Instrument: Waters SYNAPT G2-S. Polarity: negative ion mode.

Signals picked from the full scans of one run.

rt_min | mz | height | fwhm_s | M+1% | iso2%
10.98 | 900.506 | 8.7e2 | 20 | - | -
11.01 | 864.445 | 7.2e3 | 29 | 59 | -
11.01 | 576.339 | 5.6e3 | 5 | - | -
11.01 | 923.580 | 5.4e3 | 25 | - | -
11.01 | 794.563 | 4.6e3 | 24 | - | -
11.01 | 712.490 | 4.6e3 | 13 | 42 | -
11.01 | 774.540 | 4.1e3 | 12 | 65 | -
11.01 | 634.334 | 4.0e3 | 25 | - | -
11.01 | 921.564 | 3.8e3 | 37 | - | -
11.01 | 842.456 | 3.5e3 | 13 | - | -
11.01 | 750.541 | 3.0e3 | 25 | 48 | -
11.01 | 778.501 | 2.8e3 | 19 | - | -
11.01 | 874.567 | 2.7e3 | 8 | - | -
11.01 | 816.557 | 2.6e3 | 20 | 49 | -
11.01 | 854.491 | 2.0e3 | 31 | - | -
11.01 | 780.553 | 1.9e3 | 14 | - | -
11.01 | 536.370 | 1.6e3 | 9 | - | -
11.01 | 758.386 | 1.4e3 | 14 | - | -
11.01 | 621.369 | 1.1e3 | 22 | - | -
11.01 | 874.463 | 1.1e3 | 8 | - | -
11.01 | 676.380 | 1.1e3 | 7 | - | -
11.01 | 752.521 | 1.0e3 | 17 | - | -
11.01 | 905.525 | 1.0e3 | 8 | - | -
11.01 | 660.350 | 9.5e2 | 30 | - | -
11.01 | 877.511 | 9.2e2 | 20 | - | -
11.01 | 848.504 | 9.0e2 | 38 | - | -
11.03 | 506.324 | 5.2e3 | 5 | - | -
11.05 | 582.340 | 4.3e3 | 7 | - | -
11.06 | 283.110 | 4.2e3 | 9 | 14 | -
11.06 | 563.282 | 2.7e3 | 4 | - | -
11.06 | 477.290 | 1.7e3 | 7 | - | -
11.06 | 868.525 | 1.6e3 | 11 | - | -
11.06 | 635.338 | 1.6e3 | 24 | - | -
11.06 | 459.264 | 1.4e3 | 7 | - | -
11.06 | 779.502 | 1.3e3 | 19 | - | -
11.08 | 776.513 | 4.9e3 | 16 | 56 | -
11.08 | 333.246 | 3.8e3 | 11 | - | -
11.08 | 793.500 | 3.8e3 | 52 | - | -
11.08 | 474.316 | 3.7e3 | 5 | - | -
11.08 | 626.365 | 3.6e3 | 4 | 35 | -
11.08 | 743.484 | 3.4e3 | 51 | - | -
11.08 | 441.219 | 2.4e3 | 16 | 41 | -
11.08 | 381.337 | 1.6e3 | 5 | - | -
11.08 | 862.517 | 1.6e3 | 26 | - | -
11.08 | 845.524 | 1.6e3 | 18 | - | -
11.08 | 871.545 | 1.5e3 | 34 | - | -
11.08 | 922.537 | 1.4e3 | 22 | - | -
11.08 | 883.521 | 1.2e3 | 25 | - | -
11.08 | 443.234 | 1.1e3 | 6 | - | -
11.08 | 474.201 | 1.1e3 | 17 | - | -
11.08 | 780.514 | 1.1e3 | 6 | - | -
11.08 | 473.973 | 9.8e2 | 13 | - | -
11.08 | 618.475 | 9.7e2 | 17 | - | -
11.08 | 807.525 | 9.1e2 | 21 | - | -
11.08 | 638.366 | 8.6e2 | 9 | - | -
11.08 | 475.243 | 8.4e2 | 4 | - | -
11.10 | 578.239 | 7.1e3 | 5 | 30 | -
11.10 | 954.595 | 5.2e3 | 31 | 46 | 13
11.10 | 481.344 | 2.8e3 | 4 | - | -
11.10 | 481.276 | 2.3e3 | 4 | - | -
11.10 | 474.162 | 1.8e3 | 17 | - | -
11.10 | 474.227 | 1.4e3 | 12 | - | -
11.10 | 933.530 | 1.3e3 | 15 | - | -
11.10 | 179.039 | 1.2e3 | 12 | - | -
11.10 | 667.387 | 9.1e2 | 16 | - | -
11.10 | 915.522 | 8.5e2 | 12 | - | -
11.11 | 573.206 | 4.6e3 | 11 | 46 | 17
11.11 | 548.296 | 3.4e3 | 5 | - | -
11.11 | 481.214 | 1.3e3 | 4 | - | -
11.13 | 831.507 | 1.3e3 | 5 | - | -
11.13 | 435.276 | 1.1e3 | 5 | - | -
11.15 | 806.582 | 1.3e3 | 24 | - | -
11.15 | 636.345 | 8.5e2 | 12 | - | -
11.17 | 595.371 | 2.4e3 | 5 | - | -
11.17 | 902.582 | 8.6e2 | 15 | - | -
11.19 | 904.587 | 7.3e3 | 51 | 53 | -
11.19 | 920.561 | 7.0e3 | 36 | - | -
11.19 | 896.555 | 5.2e3 | 51 | - | -
11.19 | 818.566 | 5.2e3 | 10 | 47 | -
11.19 | 795.514 | 4.6e3 | 11 | 46 | 38
11.19 | 822.530 | 4.4e3 | 11 | - | -
11.19 | 311.295 | 4.2e3 | 5 | - | -
11.19 | 337.311 | 4.1e3 | 6 | 17 | -
11.19 | 874.562 | 3.9e3 | 8 | - | -
11.19 | 750.540 | 3.6e3 | 10 | - | -
11.19 | 882.510 | 3.5e3 | 9 | - | -
11.19 | 867.513 | 3.4e3 | 53 | 68 | -
11.19 | 279.232 | 3.0e3 | 10 | - | -
11.19 | 832.509 | 2.6e3 | 19 | - | -
11.19 | 794.501 | 2.4e3 | 11 | - | -
11.19 | 620.355 | 2.4e3 | 7 | - | -
11.19 | 831.532 | 2.2e3 | 13 | - | -
11.19 | 474.342 | 2.2e3 | 12 | - | -
11.19 | 791.497 | 2.2e3 | 29 | - | -
11.19 | 744.487 | 2.0e3 | 12 | 71 | -
11.19 | 759.478 | 1.9e3 | 11 | - | -
11.19 | 474.241 | 1.9e3 | 12 | - | -
11.19 | 814.534 | 1.8e3 | 13 | 49 | -
11.19 | 897.491 | 1.8e3 | 11 | - | -
11.19 | 806.573 | 1.7e3 | 15 | - | -
11.19 | 869.472 | 1.7e3 | 14 | - | -
11.19 | 594.339 | 1.6e3 | 5 | - | -
11.19 | 650.364 | 1.5e3 | 8 | - | -
11.19 | 772.401 | 1.5e3 | 23 | - | -
11.19 | 728.518 | 1.4e3 | 10 | - | -
11.19 | 875.577 | 1.3e3 | 21 | - | -
11.19 | 726.541 | 1.3e3 | 9 | - | -
11.19 | 640.290 | 1.3e3 | 5 | - | -
11.19 | 767.483 | 1.2e3 | 12 | - | -
11.19 | 462.297 | 1.2e3 | 10 | - | -
11.19 | 648.349 | 1.2e3 | 19 | - | -
11.19 | 474.146 | 1.1e3 | 11 | - | -
11.19 | 461.293 | 1.1e3 | 10 | - | -
11.19 | 750.504 | 1.1e3 | 9 | - | -
11.19 | 865.500 | 1.0e3 | 87 | - | -
11.19 | 727.510 | 1.0e3 | 9 | - | -
11.19 | 875.474 | 9.8e2 | 23 | - | -
11.19 | 858.512 | 9.7e2 | 10 | - | -
11.19 | 826.488 | 9.5e2 | 11 | - | -
11.19 | 756.552 | 9.3e2 | 10 | - | -
11.19 | 752.523 | 9.2e2 | 15 | - | -
11.21 | 538.314 | 2.8e3 | 6 | - | -
11.21 | 996.643 | 1.5e3 | 5 | 63 | -
11.21 | 879.589 | 1.5e3 | 20 | - | -
11.21 | 862.517 | 1.4e3 | 12 | - | -
11.21 | 824.545 | 1.1e3 | 17 | - | -
11.21 | 782.563 | 9.4e2 | 18 | - | -
11.21 | 474.099 | 9.3e2 | 18 | - | -
11.23 | 606.248 | 1.8e3 | 4 | - | -
11.23 | 474.216 | 1.2e3 | 17 | - | -
11.25 | 464.313 | 4.9e3 | 8 | - | -
11.25 | 536.335 | 3.2e3 | 4 | - | -
11.25 | 870.534 | 2.6e3 | 18 | - | -
11.25 | 474.329 | 1.5e3 | 10 | - | -
11.25 | 674.367 | 1.3e3 | 15 | - | -
11.25 | 474.234 | 1.1e3 | 10 | - | -
11.25 | 474.139 | 1.1e3 | 6 | - | -
11.26 | 191.181 | 7.4e3 | 4 | - | -
11.26 | 881.511 | 5.0e3 | 42 | - | -
11.26 | 830.530 | 3.8e3 | 10 | - | -
11.26 | 790.494 | 3.8e3 | 39 | - | -
11.26 | 758.474 | 3.8e3 | 26 | - | -
11.26 | 868.469 | 3.2e3 | 38 | - | -
11.26 | 634.369 | 3.0e3 | 9 | 43 | -
11.26 | 844.515 | 2.3e3 | 11 | - | -
11.26 | 843.515 | 2.2e3 | 19 | - | -
11.26 | 726.506 | 2.0e3 | 10 | - | -
11.26 | 816.518 | 1.9e3 | 9 | - | -
11.26 | 718.529 | 1.5e3 | 3 | - | -
11.26 | 906.595 | 1.5e3 | 25 | - | -
11.26 | 802.498 | 1.5e3 | 12 | 63 | -
11.26 | 869.575 | 1.3e3 | 11 | - | -
11.26 | 838.446 | 9.3e2 | 16 | - | -
11.26 | 892.530 | 9.0e2 | 42 | 58 | -
11.26 | 474.177 | 8.8e2 | 10 | - | -
11.28 | 598.371 | 5.7e3 | 5 | - | -
11.28 | 564.329 | 3.3e3 | 5 | 33 | 20
11.28 | 881.492 | 2.8e3 | 20 | - | -
11.28 | 744.407 | 2.7e3 | 22 | 41 | 24
11.28 | 552.329 | 2.1e3 | 7 | - | -
11.28 | 922.537 | 1.7e3 | 4 | - | -
11.28 | 637.329 | 1.4e3 | 7 | - | -
11.28 | 875.559 | 1.4e3 | 33 | - | -
11.28 | 833.513 | 1.3e3 | 26 | - | -
11.28 | 858.523 | 1.2e3 | 13 | - | -
11.28 | 797.530 | 1.2e3 | 11 | - | -
11.28 | 677.433 | 1.1e3 | 38 | - | -
11.28 | 618.341 | 1.0e3 | 10 | - | -
11.28 | 898.482 | 1.0e3 | 23 | 71 | 86
11.28 | 868.567 | 1.0e3 | 26 | - | -
11.30 | 660.385 | 1.8e3 | 15 | - | -
11.33 | 878.583 | 2.4e3 | 30 | 32 | -
11.35 | 577.297 | 5.8e3 | 6 | 27 | -
11.35 | 688.381 | 1.8e3 | 12 | 43 | -
11.35 | 882.527 | 8.6e2 | 10 | - | -
11.38 | 297.243 | 3.2e3 | 4 | - | -
11.38 | 882.497 | 1.5e3 | 7 | - | -
11.38 | 476.278 | 1.5e3 | 18 | - | -
11.38 | 545.335 | 1.3e3 | 7 | - | -
11.38 | 823.532 | 1.2e3 | 31 | - | -
11.38 | 792.502 | 9.1e2 | 11 | - | -
11.38 | 901.560 | 8.8e2 | 18 | - | -
11.39 | 205.196 | 5.3e3 | 3 | - | -
11.39 | 566.344 | 4.8e3 | 3 | - | -
11.39 | 806.521 | 3.0e3 | 18 | - | -
11.39 | 812.434 | 1.3e3 | 22 | - | -
11.39 | 663.444 | 1.2e3 | 40 | - | -
11.39 | 820.575 | 1.0e3 | 9 | - | -
11.39 | 474.322 | 9.9e2 | 6 | - | -
11.39 | 846.517 | 8.8e2 | 18 | - | -
11.39 | 622.370 | 8.6e2 | 7 | - | -
11.41 | 632.355 | 1.4e3 | 13 | 39 | -
11.41 | 702.396 | 1.0e3 | 7 | - | -
11.45 | 881.517 | 1.2e3 | 10 | - | -
11.46 | 392.316 | 5.2e3 | 3 | - | -
11.48 | 833.498 | 9.1e2 | 8 | - | -
11.50 | 494.324 | 5.9e3 | 7 | - | -
11.50 | 559.350 | 3.6e3 | 7 | 24 | -
11.50 | 778.569 | 1.4e3 | 18 | 44 | -
11.50 | 897.566 | 1.4e3 | 12 | - | -
11.50 | 728.520 | 1.2e3 | 10 | - | -
11.50 | 860.540 | 9.5e2 | 15 | - | -
11.50 | 451.318 | 8.8e2 | 10 | - | -
11.51 | 794.564 | 6.9e3 | 10 | 40 | -
11.51 | 780.552 | 4.8e3 | 11 | - | -
11.51 | 927.570 | 4.6e3 | 44 | - | -
11.51 | 447.287 | 4.1e3 | 18 | - | -
11.51 | 717.516 | 3.8e3 | 10 | - | -
11.51 | 775.545 | 3.5e3 | 10 | 52 | -
11.51 | 500.277 | 3.2e3 | 11 | 36 | -
11.51 | 848.544 | 2.9e3 | 9 | 47 | -
11.51 | 834.525 | 2.7e3 | 10 | 53 | -
11.51 | 750.539 | 2.6e3 | 10 | - | -
11.51 | 578.345 | 2.2e3 | 12 | 30 | -
11.51 | 881.497 | 2.0e3 | 8 | - | -
11.51 | 745.552 | 2.0e3 | 35 | - | -
11.51 | 847.548 | 1.9e3 | 11 | - | -
11.51 | 771.568 | 1.7e3 | 8 | - | -
11.51 | 698.510 | 1.7e3 | 11 | 58 | -
11.51 | 726.541 | 1.3e3 | 9 | - | -
11.51 | 773.523 | 1.0e3 | 17 | - | -
11.51 | 370.277 | 9.4e2 | 5 | - | -
11.51 | 820.581 | 9.1e2 | 18 | - | -
11.51 | 646.372 | 8.7e2 | 10 | - | -
11.53 | 816.550 | 4.5e3 | 8 | 47 | -
11.53 | 467.301 | 2.8e3 | 14 | - | -
11.53 | 524.277 | 2.7e3 | 10 | - | -
11.53 | 405.277 | 2.0e3 | 5 | - | -
11.53 | 873.563 | 1.4e3 | 19 | - | -
11.53 | 878.555 | 1.1e3 | 7 | - | -
11.53 | 603.311 | 8.4e2 | 6 | - | -
11.56 | 386.273 | 6.8e3 | 5 | - | -
11.56 | 874.575 | 1.8e3 | 30 | - | -
11.58 | 744.547 | 7.3e3 | 32 | - | -
11.58 | 448.291 | 1.2e3 | 9 | 45 | -
11.58 | 590.346 | 9.9e2 | 13 | - | -
11.58 | 751.537 | 9.4e2 | 7 | - | -
11.58 | 796.575 | 9.3e2 | 20 | - | -
11.59 | 452.316 | 2.1e3 | 3 | - | -
11.59 | 752.520 | 1.8e3 | 9 | 40 | -
11.59 | 912.593 | 1.1e3 | 36 | - | -
11.59 | 782.558 | 1.0e3 | 15 | - | -
11.61 | 267.115 | 1.6e3 | 23 | - | -
11.63 | 241.217 | 5.3e3 | 4 | - | -
11.63 | 471.331 | 2.4e3 | 3 | - | -
11.63 | 413.269 | 1.1e3 | 4 | - | -
11.65 | 412.288 | 5.6e3 | 5 | 22 | -
11.66 | 354.301 | 3.0e3 | 4 | - | -
11.70 | 746.510 | 6.2e3 | 10 | - | -
11.70 | 877.561 | 3.4e3 | 42 | 54 | -
11.70 | 872.560 | 2.5e3 | 27 | - | -
11.70 | 717.519 | 2.1e3 | 8 | - | -
11.70 | 818.528 | 1.8e3 | 5 | - | -
11.70 | 457.287 | 1.0e3 | 5 | - | -
11.70 | 221.085 | 1.0e3 | 17 | - | -
11.70 | 297.279 | 9.7e2 | 5 | - | -
11.70 | 726.541 | 8.5e2 | 5 | - | -
11.71 | 724.517 | 2.4e3 | 6 | - | -
11.74 | 380.316 | 1.3e3 | 5 | - | -
11.74 | 815.434 | 1.0e3 | 8 | - | -
11.83 | 535.398 | 1.8e3 | 6 | 44 | -
11.85 | 368.316 | 2.5e3 | 4 | - | -
11.85 | 455.315 | 2.4e3 | 4 | - | -
11.88 | 428.316 | 2.2e3 | 5 | - | -
11.94 | 394.331 | 6.8e3 | 5 | - | -
11.94 | 772.473 | 1.6e3 | 6 | 39 | -
11.94 | 439.284 | 1.2e3 | 14 | 34 | -
11.96 | 762.504 | 4.2e3 | 9 | - | -
11.96 | 774.540 | 3.4e3 | 11 | 52 | 29
11.96 | 780.551 | 3.2e3 | 10 | 48 | -
11.96 | 846.545 | 3.1e3 | 11 | 57 | -
11.96 | 524.276 | 2.0e3 | 11 | - | -
11.96 | 480.308 | 1.8e3 | 10 | 33 | -
11.96 | 795.568 | 1.7e3 | 8 | - | -
11.96 | 283.264 | 1.6e3 | 10 | 23 | -
11.96 | 802.558 | 1.5e3 | 11 | - | -
11.96 | 927.573 | 1.5e3 | 9 | - | -
11.96 | 752.521 | 1.5e3 | 11 | - | -
11.96 | 788.518 | 1.5e3 | 8 | - | -
11.96 | 448.289 | 1.1e3 | 9 | - | -
11.96 | 869.473 | 1.1e3 | 7 | - | -
11.98 | 903.575 | 3.7e3 | 15 | - | -
11.98 | 354.300 | 3.7e3 | 3 | - | -
11.98 | 500.276 | 2.8e3 | 9 | - | -
11.98 | 843.462 | 1.8e3 | 22 | 51 | -
11.98 | 873.564 | 1.2e3 | 13 | - | -
11.98 | 776.519 | 1.2e3 | 9 | 64 | -
11.98 | 479.241 | 1.2e3 | 16 | - | -
11.98 | 839.481 | 1.1e3 | 11 | 62 | -
11.98 | 884.560 | 9.9e2 | 26 | 62 | -
12.01 | 746.509 | 7.3e3 | 11 | 49 | -
12.01 | 457.286 | 3.9e3 | 8 | 33 | 9
12.01 | 772.521 | 2.8e3 | 13 | 48 | -
12.01 | 770.502 | 2.0e3 | 9 | - | -
12.01 | 505.334 | 1.7e3 | 18 | 40 | 17
12.01 | 795.511 | 1.1e3 | 7 | 65 | -
12.01 | 832.509 | 1.1e3 | 11 | - | -
12.03 | 744.544 | 7.6e3 | 9 | 24 | 4
12.03 | 902.571 | 6.6e3 | 15 | - | -
12.03 | 407.294 | 5.5e3 | 4 | - | -
12.03 | 794.564 | 3.9e3 | 9 | - | -
12.03 | 878.575 | 1.9e3 | 13 | - | -
12.03 | 830.528 | 1.6e3 | 11 | 36 | -
12.03 | 790.497 | 1.5e3 | 14 | - | -
12.03 | 728.521 | 1.3e3 | 10 | 43 | -
12.03 | 423.284 | 1.2e3 | 7 | - | -
12.03 | 884.565 | 1.1e3 | 15 | 56 | -
12.03 | 874.574 | 1.1e3 | 13 | - | -
12.03 | 806.521 | 1.1e3 | 11 | - | -
12.03 | 778.531 | 9.2e2 | 8 | - | -
12.21 | 269.248 | 2.0e3 | 4 | - | -
12.31 | 732.560 | 3.7e3 | 8 | 47 | 9
12.31 | 778.564 | 1.6e3 | 6 | 45 | 21
12.34 | 269.248 | 4.4e3 | 4 | 22 | -
12.34 | 795.558 | 1.5e3 | 9 | 35 | 12
12.38 | 295.264 | 3.3e3 | 4 | 17 | -
12.58 | 582.508 | 1.2e3 | 10 | 45 | -
12.71 | 878.574 | 1.1e3 | 41 | - | -
12.71 | 353.305 | 8.6e2 | 3 | - | -
12.73 | 838.430 | 6.8e3 | 32 | 63 | 30
12.73 | 804.516 | 5.5e3 | 7 | 51 | 17
12.73 | 819.516 | 3.9e3 | 8 | 70 | 47
12.73 | 752.521 | 3.5e3 | 6 | 45 | 16
12.73 | 794.566 | 2.5e3 | 7 | 39 | -
12.73 | 116.929 | 2.2e3 | 7 | - | -
12.73 | 508.339 | 2.2e3 | 11 | 30 | -
12.73 | 500.277 | 2.1e3 | 8 | 29 | -
12.73 | 771.514 | 1.9e3 | 10 | - | -
12.73 | 772.521 | 1.9e3 | 8 | 21 | -
12.73 | 524.278 | 1.8e3 | 7 | 31 | 29
12.73 | 303.233 | 1.8e3 | 6 | - | -
12.73 | 534.356 | 1.3e3 | 6 | 18 | -
12.73 | 409.311 | 1.3e3 | 4 | 23 | -
12.73 | 480.345 | 1.2e3 | 7 | 26 | -
12.73 | 776.552 | 1.1e3 | 10 | 60 | -
12.73 | 714.505 | 1.1e3 | 7 | 37 | -
12.73 | 774.537 | 9.7e2 | 5 | 33 | -
12.73 | 770.562 | 9.6e2 | 4 | 34 | -
12.73 | 341.270 | 9.5e2 | 6 | - | -
12.73 | 851.560 | 8.9e2 | 11 | 58 | -
12.74 | 409.205 | 2.9e3 | 4 | 28 | -
12.74 | 750.541 | 2.5e3 | 6 | 45 | 14
12.74 | 792.550 | 2.3e3 | 10 | 42 | -
12.74 | 769.500 | 2.2e3 | 23 | 58 | -
12.74 | 780.552 | 1.6e3 | 6 | 39 | 12
12.74 | 830.530 | 1.4e3 | 8 | 48 | 73
12.74 | 790.497 | 1.3e3 | 15 | - | -
12.74 | 342.247 | 1.2e3 | 5 | - | -
12.74 | 872.559 | 9.7e2 | 7 | 47 | -
12.74 | 776.560 | 9.6e2 | 7 | 72 | -
12.74 | 908.564 | 9.4e2 | 23 | 50 | -
12.74 | 818.567 | 9.2e2 | 12 | 52 | 40
12.76 | 421.271 | 1.2e3 | 9 | - | -
12.78 | 379.320 | 1.1e3 | 4 | - | -
12.84 | 443.246 | 7.5e3 | 6 | 43 | 12
12.84 | 359.153 | 1.1e3 | 5 | - | -
12.89 | 804.557 | 1.2e3 | 34 | - | -
12.89 | 860.435 | 9.3e2 | 19 | - | -
12.94 | 777.524 | 1.0e3 | 21 | - | -
12.96 | 255.233 | 2.2e3 | 5 | 21 | -
12.96 | 771.515 | 1.3e3 | 16 | - | -
12.98 | 902.567 | 2.1e3 | 36 | - | -
13.02 | 716.521 | 2.5e3 | 13 | - | -
13.02 | 776.521 | 2.0e3 | 22 | - | -
13.02 | 803.561 | 1.8e3 | 25 | - | -
13.02 | 795.571 | 8.4e2 | 22 | - | -
13.04 | 365.342 | 1.8e3 | 7 | 30 | -
13.04 | 297.280 | 9.9e2 | 6 | - | -
13.07 | 339.327 | 9.7e2 | 6 | - | -
13.09 | 901.560 | 6.0e3 | 35 | - | -
13.18 | 297.279 | 2.3e3 | 5 | - | -
13.33 | 135.971 | 2.5e3 | 4 | - | -
13.39 | 870.544 | 6.6e3 | 6 | 56 | 17
13.39 | 952.587 | 6.4e3 | 5 | 50 | 20
13.39 | 896.562 | 5.4e3 | 7 | 56 | 30
13.39 | 353.200 | 3.6e3 | 5 | - | -
13.39 | 904.587 | 3.3e3 | 5 | 54 | 24
13.39 | 168.990 | 2.9e3 | 4 | - | -
13.39 | 142.924 | 2.4e3 | 5 | - | -
13.39 | 492.345 | 2.4e3 | 11 | 23 | -
13.39 | 777.544 | 2.1e3 | 7 | 61 | -
13.39 | 847.578 | 1.5e3 | 6 | - | -
13.39 | 503.258 | 1.2e3 | 4 | - | -
13.39 | 221.086 | 1.2e3 | 6 | - | -
13.39 | 922.573 | 1.2e3 | 10 | 35 | -
13.39 | 97.934 | 1.1e3 | 5 | - | -
13.39 | 751.545 | 1.0e3 | 5 | - | -
13.41 | 838.431 | 5.6e3 | 5 | 58 | -
13.41 | 769.499 | 5.6e3 | 6 | 51 | -
13.41 | 736.517 | 5.5e3 | 6 | 44 | -
13.41 | 842.460 | 5.5e3 | 5 | 59 | 28
13.41 | 816.444 | 4.9e3 | 3 | 52 | -
13.41 | 337.205 | 4.6e3 | 5 | - | -
13.41 | 463.287 | 4.2e3 | 5 | 38 | -
13.41 | 477.303 | 3.7e3 | 5 | 43 | -
13.41 | 886.449 | 3.5e3 | 5 | 43 | -
13.41 | 881.512 | 3.5e3 | 10 | 36 | 13
13.41 | 771.513 | 3.2e3 | 5 | 54 | -
13.41 | 716.520 | 3.1e3 | 10 | 43 | -
13.41 | 830.529 | 2.9e3 | 5 | 43 | -
